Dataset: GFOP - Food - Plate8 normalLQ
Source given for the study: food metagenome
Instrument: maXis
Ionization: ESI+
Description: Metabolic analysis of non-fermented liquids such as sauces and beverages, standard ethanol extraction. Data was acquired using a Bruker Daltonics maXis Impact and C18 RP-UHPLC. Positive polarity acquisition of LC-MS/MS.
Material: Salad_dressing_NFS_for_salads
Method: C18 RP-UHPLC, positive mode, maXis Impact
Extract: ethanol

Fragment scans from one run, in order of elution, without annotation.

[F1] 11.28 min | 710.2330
[707.516, 100%] [708.019, 98%] [708.521, 56%] [710.230, 54%] [706.605, 17%] [365.107, 14%] [707.610, 9%] [497.326, 4%] [366.107, 4%] [671.444, 3%] [186.122, 3%] [203.053, 3%] [708.615, 3%] [117.093, 3%] [439.286, 3%] [380.242, 2%] [585.378, 2%] [583.366, 2%] [403.232, 2%] [708.370, 2%] [496.827, 2%] [185.041, 2%] [424.279, 2%] [525.353, 2%] [367.106, 2%] [508.337, 2%]

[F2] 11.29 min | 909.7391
[909.737, 100%] [365.105, 5%] [743.615, 5%] [907.660, 2%] [907.851, 2%] [323.298, 2%] [905.951, 2%] [905.789, 2%] [907.387, 1%] [905.620, 1%]

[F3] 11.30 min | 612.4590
[612.459, 100%] [365.106, 7%] [203.054, 3%] [184.891, 3%] [323.294, 3%]

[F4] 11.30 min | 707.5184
[707.518, 100%] [705.601, 49%] [365.110, 10%] [704.531, 8%] [323.293, 7%] [366.107, 5%] [377.212, 5%] [525.346, 4%] [705.480, 4%] [203.053, 4%] [410.261, 3%] [294.209, 3%] [117.091, 3%] [333.187, 3%] [438.286, 3%] [583.388, 2%] [566.887, 2%] [409.265, 2%] [566.392, 2%] [671.451, 2%] [699.976, 2%] [371.238, 2%] [526.341, 2%] [703.547, 2%] [375.201, 2%] [526.853, 2%] [533.035, 2%] [553.364, 2%]

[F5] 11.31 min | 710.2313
[707.519, 100%] [708.019, 91%] [710.230, 55%] [708.523, 42%] [365.109, 11%] [706.603, 10%] [707.617, 6%] [566.395, 3%] [708.599, 3%] [366.106, 2%] [566.896, 2%] [613.403, 2%] [540.358, 2%] [584.386, 2%] [409.263, 2%] [511.336, 2%] [489.326, 2%] [467.302, 2%] [583.396, 2%] [671.457, 2%] [203.050, 2%] [555.362, 2%] [487.321, 2%] [108.087, 2%] [117.092, 2%] [525.345, 2%] [707.903, 2%] [706.519, 2%]

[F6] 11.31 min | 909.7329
[909.739, 100%] [743.617, 3%] [365.105, 3%] [907.666, 3%] [907.639, 3%] [907.859, 2%] [240.232, 1%] [744.621, 1%] [908.110, 1%] [906.784, 1%] [305.983, 1%] [769.618, 1%]

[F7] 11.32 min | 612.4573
[612.457, 100%] [365.103, 4%] [203.053, 3%] [471.333, 3%]

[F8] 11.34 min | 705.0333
[365.106, 100%] [377.213, 25%] [323.294, 24%] [333.186, 24%] [289.164, 24%] [701.543, 23%] [366.108, 23%] [702.068, 19%] [566.401, 17%] [566.895, 15%] [117.089, 15%] [438.283, 14%] [351.225, 14%] [554.369, 14%] [203.054, 14%] [584.884, 13%] [177.111, 13%] [87.044, 12%] [429.281, 12%] [555.364, 12%] [701.869, 12%] [477.270, 12%] [454.965, 11%] [419.228, 11%] [702.458, 10%] [324.310, 10%] [439.286, 10%]

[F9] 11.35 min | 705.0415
[703.530, 100%] [365.107, 54%] [203.053, 17%] [366.109, 16%] [323.293, 13%] [377.219, 11%] [333.186, 10%] [566.393, 10%] [108.084, 10%] [701.445, 9%] [702.055, 9%] [294.208, 9%] [566.884, 8%] [421.233, 8%] [648.105, 8%] [175.134, 8%] [419.224, 7%] [89.060, 7%] [526.357, 7%] [701.558, 7%] [415.943, 7%] [525.359, 6%] [613.406, 6%] [190.905, 6%] [497.321, 6%] [367.110, 6%] [402.254, 6%]

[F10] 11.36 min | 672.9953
[673.000, 100%] [365.103, 22%] [671.489, 10%] [377.218, 8%] [511.336, 7%] [670.470, 7%] [433.243, 6%] [371.243, 6%] [598.896, 6%] [669.422, 6%]

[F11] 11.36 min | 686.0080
[686.006, 100%] [684.464, 16%] [683.853, 9%] [459.964, 9%] [365.114, 8%] [684.246, 8%] [684.056, 7%] [683.434, 5%] [683.497, 5%]

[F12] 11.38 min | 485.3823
[485.382, 100%] [203.054, 3%] [185.037, 3%] [365.105, 2%]

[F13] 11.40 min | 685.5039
[685.502, 100%] [683.438, 7%] [333.180, 6%] [323.295, 6%] [365.104, 5%] [683.008, 3%]

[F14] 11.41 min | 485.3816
[485.382, 100%] [365.099, 3%] [203.048, 3%]

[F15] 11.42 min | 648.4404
[648.439, 100%] [645.491, 33%] [646.490, 19%] [365.105, 16%] [409.266, 4%] [563.378, 4%] [467.310, 4%] [389.251, 4%] [203.054, 3%] [496.329, 2%] [554.368, 2%] [646.238, 2%] [505.326, 2%]

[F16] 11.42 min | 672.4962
[672.495, 100%] [365.105, 9%] [377.217, 7%] [670.462, 4%] [669.477, 4%] [668.987, 3%] [648.116, 3%] [333.183, 3%] [544.880, 3%] [297.263, 3%] [289.161, 3%]

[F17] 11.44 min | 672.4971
[672.496, 100%] [365.101, 10%] [648.446, 4%] [670.493, 3%] [648.096, 3%] [670.457, 3%]

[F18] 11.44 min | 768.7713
[768.767, 100%] [765.659, 30%] [365.106, 19%] [766.657, 13%] [765.549, 7%] [766.555, 5%] [767.068, 4%] [186.125, 4%] [99.081, 4%] [732.255, 4%] [757.765, 4%] [766.488, 4%] [115.079, 4%] [732.492, 4%] [190.900, 4%] [366.112, 4%] [731.989, 3%] [721.497, 3%] [758.012, 3%] [605.406, 3%] [409.266, 3%] [175.131, 3%] [765.491, 3%] [766.920, 3%]

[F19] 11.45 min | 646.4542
[365.105, 100%] [643.508, 46%] [366.112, 43%] [621.414, 42%] [643.474, 42%] [447.298, 35%] [409.263, 33%] [389.252, 26%] [644.512, 25%] [525.349, 24%] [467.800, 23%] [380.243, 21%] [203.054, 21%] [525.858, 21%] [439.296, 20%] [642.930, 20%]

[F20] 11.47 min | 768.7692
[768.768, 100%] [765.656, 35%] [365.107, 25%] [766.662, 14%] [765.542, 7%] [766.068, 5%] [767.065, 5%] [409.262, 5%] [175.137, 5%] [496.329, 5%] [766.317, 5%] [765.338, 4%] [393.209, 4%] [366.106, 4%] [438.282, 4%] [765.447, 4%] [766.533, 4%] [758.514, 4%] [569.394, 4%] [547.371, 4%]

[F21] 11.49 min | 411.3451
[411.346, 100%] [410.476, 15%] [411.475, 3%]

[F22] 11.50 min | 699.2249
[699.222, 100%] [696.620, 71%] [695.617, 65%] [365.106, 29%] [697.625, 28%] [696.008, 11%] [496.333, 7%] [115.074, 6%] [697.137, 6%] [380.245, 6%] [695.516, 6%] [696.469, 5%] [366.104, 5%]

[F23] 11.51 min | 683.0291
[377.213, 100%] [323.295, 89%] [333.189, 57%] [365.109, 57%] [680.470, 25%] [544.385, 25%]

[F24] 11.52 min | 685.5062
[685.505, 100%] [323.298, 4%] [333.188, 4%] [377.217, 3%] [365.100, 2%] [683.443, 2%] [324.295, 2%] [544.879, 2%] [683.853, 2%] [544.374, 1%] [682.500, 1%]

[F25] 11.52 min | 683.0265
[377.212, 100%] [365.105, 88%] [323.295, 83%] [334.187, 75%] [333.186, 67%] [378.214, 54%] [117.093, 52%] [613.481, 49%] [133.083, 41%]

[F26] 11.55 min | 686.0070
[686.006, 100%] [333.191, 5%] [684.247, 4%] [684.057, 4%] [684.458, 4%] [323.297, 3%] [272.199, 3%] [377.206, 3%] [289.164, 2%] [683.424, 2%] [544.377, 2%] [487.332, 2%] [683.852, 2%] [365.110, 2%] [324.302, 1%]

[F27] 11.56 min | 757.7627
[757.760, 100%] [240.231, 32%] [365.105, 17%] [639.500, 12%] [184.075, 9%] [520.421, 7%] [640.501, 6%] [117.092, 6%] [431.277, 5%] [417.267, 5%] [115.076, 5%] [606.392, 4%] [380.249, 4%] [583.400, 4%] [554.361, 4%] [503.327, 4%] [450.964, 4%] [672.988, 4%] [460.974, 3%] [467.307, 3%] [521.422, 3%] [407.225, 3%] [747.259, 3%] [755.524, 3%]

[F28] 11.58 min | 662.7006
[662.700, 100%] [659.506, 58%] [660.506, 52%] [365.105, 26%] [467.306, 8%] [438.285, 7%] [659.430, 6%] [554.371, 6%]

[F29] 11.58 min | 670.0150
[667.787, 100%] [667.450, 86%] [668.120, 85%] [667.108, 34%] [365.105, 32%] [666.762, 22%] [668.446, 19%] [297.283, 18%] [377.213, 18%] [667.397, 12%] [333.170, 9%] [666.634, 9%] [666.444, 9%] [289.153, 7%] [544.369, 7%]

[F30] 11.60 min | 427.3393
[427.338, 100%] [365.109, 6%] [203.052, 4%] [425.362, 3%] [366.113, 2%]

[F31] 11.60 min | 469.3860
[469.389, 100%] [466.537, 51%] [467.537, 27%]

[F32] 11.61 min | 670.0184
[667.452, 100%] [667.785, 84%] [668.121, 46%] [666.773, 28%] [668.453, 24%] [667.104, 24%] [365.105, 16%] [666.440, 9%] [333.190, 6%] [203.051, 6%] [652.437, 6%] [666.641, 6%] [297.271, 5%] [666.833, 5%] [668.281, 5%] [375.190, 5%] [651.432, 5%]

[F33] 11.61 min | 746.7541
[746.752, 100%] [743.243, 9%] [540.355, 8%] [745.034, 8%] [743.021, 7%] [743.753, 6%] [710.221, 6%] [743.498, 6%] [744.554, 6%] [497.326, 5%]

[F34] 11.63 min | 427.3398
[427.340, 100%] [365.104, 9%] [203.053, 6%] [425.360, 2%]

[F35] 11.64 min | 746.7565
[746.753, 100%] [365.107, 12%] [744.495, 9%] [743.530, 9%] [744.563, 5%] [710.485, 5%] [743.265, 5%] [598.894, 5%] [439.270, 5%] [627.408, 5%] [634.420, 5%] [450.289, 4%] [540.865, 4%] [410.256, 4%] [745.054, 4%]

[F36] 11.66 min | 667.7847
[667.788, 100%] [664.496, 17%] [365.106, 13%] [664.997, 9%] [663.991, 4%] [389.246, 4%] [377.216, 4%] [651.763, 4%] [665.492, 4%] [666.014, 3%] [297.281, 3%] [448.298, 3%] [215.140, 3%]

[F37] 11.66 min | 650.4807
[650.484, 100%] [365.104, 16%] [647.435, 8%] [648.476, 7%] [647.756, 5%] [648.644, 4%] [203.051, 4%] [333.191, 4%] [648.773, 4%] [583.379, 4%]

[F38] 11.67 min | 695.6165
[693.600, 100%] [695.615, 98%] [693.501, 7%] [365.104, 6%] [693.046, 3%] [562.374, 3%] [694.027, 3%] [692.867, 3%] [289.165, 3%] [693.255, 3%] [240.233, 2%] [87.045, 2%] [117.087, 2%] [186.121, 2%] [435.954, 2%] [373.239, 2%] [446.284, 2%] [233.171, 2%] [438.790, 2%] [437.365, 2%] [591.368, 2%] [692.452, 2%]

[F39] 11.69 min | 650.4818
[650.485, 100%] [365.108, 13%] [647.480, 10%] [366.109, 5%] [647.416, 4%] [447.294, 4%] [333.189, 4%] [648.952, 4%] [648.442, 3%] [297.274, 3%] [203.054, 3%]

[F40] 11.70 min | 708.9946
[365.105, 100%] [409.270, 21%] [671.448, 17%] [366.106, 16%] [438.278, 15%] [496.331, 15%] [612.406, 14%] [705.523, 14%] [555.375, 14%] [203.048, 13%] [533.340, 13%] [554.375, 13%] [455.286, 12%] [526.341, 11%] [526.851, 11%] [707.420, 11%] [496.307, 10%] [679.469, 10%] [467.318, 10%] [705.461, 10%] [324.327, 10%] [613.405, 10%] [87.043, 10%]

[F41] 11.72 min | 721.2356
[719.616, 100%] [721.234, 36%] [719.530, 15%] [717.554, 8%] [718.554, 6%] [365.106, 6%] [686.504, 4%] [667.458, 4%] [719.257, 4%] [667.787, 4%] [685.503, 4%] [554.369, 3%] [374.227, 3%] [409.773, 3%] [719.371, 2%]

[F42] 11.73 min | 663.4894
[663.491, 100%] [365.101, 11%] [661.495, 10%] [660.506, 10%] [409.267, 8%] [496.329, 7%] [554.375, 6%] [525.351, 5%] [380.248, 4%] [117.092, 4%] [438.284, 4%] [333.188, 4%] [323.296, 4%] [467.309, 3%] [447.295, 3%] [409.770, 3%] [651.758, 3%] [460.303, 3%] [505.330, 3%] [342.219, 3%] [186.124, 3%] [438.790, 2%]

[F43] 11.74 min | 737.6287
[737.628, 100%] [735.745, 20%] [735.997, 16%] [735.498, 12%] [734.551, 6%] [365.108, 4%] [721.497, 3%] [699.233, 2%] [699.471, 2%] [721.735, 2%] [710.454, 2%]

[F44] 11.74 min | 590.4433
[587.448, 100%] [365.106, 71%] [590.446, 68%] [588.457, 42%] [587.547, 19%] [588.547, 14%] [587.340, 7%]

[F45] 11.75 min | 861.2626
[861.261, 100%] [816.544, 9%] [816.300, 8%] [496.337, 8%] [467.305, 7%] [554.373, 7%] [496.825, 6%] [365.109, 6%] [816.797, 5%] [438.291, 4%] [467.805, 4%] [438.787, 3%] [117.090, 3%] [583.396, 3%] [525.353, 3%] [175.131, 3%] [853.593, 3%] [409.267, 3%] [817.056, 3%] [858.412, 3%] [816.041, 3%] [409.765, 3%] [670.453, 3%] [99.080, 3%] [380.751, 2%] [859.543, 2%] [641.430, 2%] [554.871, 2%]

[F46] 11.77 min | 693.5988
[693.600, 100%] [690.525, 6%] [365.111, 3%] [691.440, 2%] [691.502, 2%] [435.283, 2%] [667.788, 2%] [591.390, 1%] [620.918, 1%] [437.357, 1%] [331.204, 1%] [612.918, 1%] [562.371, 1%] [589.400, 1%] [634.423, 1%] [689.519, 1%] [663.488, 1%] [330.205, 1%] [525.849, 1%]

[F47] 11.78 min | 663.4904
[663.492, 100%] [495.267, 14%] [660.512, 10%] [551.330, 9%] [365.105, 7%] [661.489, 6%] [552.333, 6%] [607.389, 5%] [496.320, 4%] [496.269, 3%] [439.191, 3%] [525.349, 3%] [659.510, 3%] [389.220, 2%] [333.195, 2%] [497.261, 2%] [323.293, 2%] [608.386, 2%] [157.107, 2%] [467.299, 2%] [447.280, 2%] [203.052, 2%] [289.161, 2%] [334.190, 2%] [409.267, 2%] [609.395, 2%] [554.875, 2%] [661.003, 2%]

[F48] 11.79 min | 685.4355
[685.436, 100%] [609.391, 1%]

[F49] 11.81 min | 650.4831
[650.483, 100%] [365.107, 5%] [333.191, 5%] [647.493, 4%] [297.275, 3%] [399.275, 2%] [648.638, 2%] [522.372, 2%] [358.241, 2%] [389.216, 2%] [268.266, 2%] [496.322, 2%] [612.922, 2%] [438.283, 2%]

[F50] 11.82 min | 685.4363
[685.436, 100%] [323.295, 1%]

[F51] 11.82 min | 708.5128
[607.392, 100%] [551.332, 90%] [495.266, 62%] [663.454, 60%] [608.396, 45%] [552.330, 40%] [365.105, 32%] [664.457, 31%] [496.268, 24%] [665.462, 13%] [439.207, 13%] [609.398, 12%] [705.534, 11%] [708.516, 8%] [436.278, 6%] [553.340, 5%] [706.606, 5%] [438.291, 5%] [366.115, 4%] [439.294, 4%] [706.526, 4%] [411.272, 4%] [641.440, 4%] [117.089, 4%] [687.970, 4%] [680.459, 4%] [687.473, 4%] [245.160, 4%]
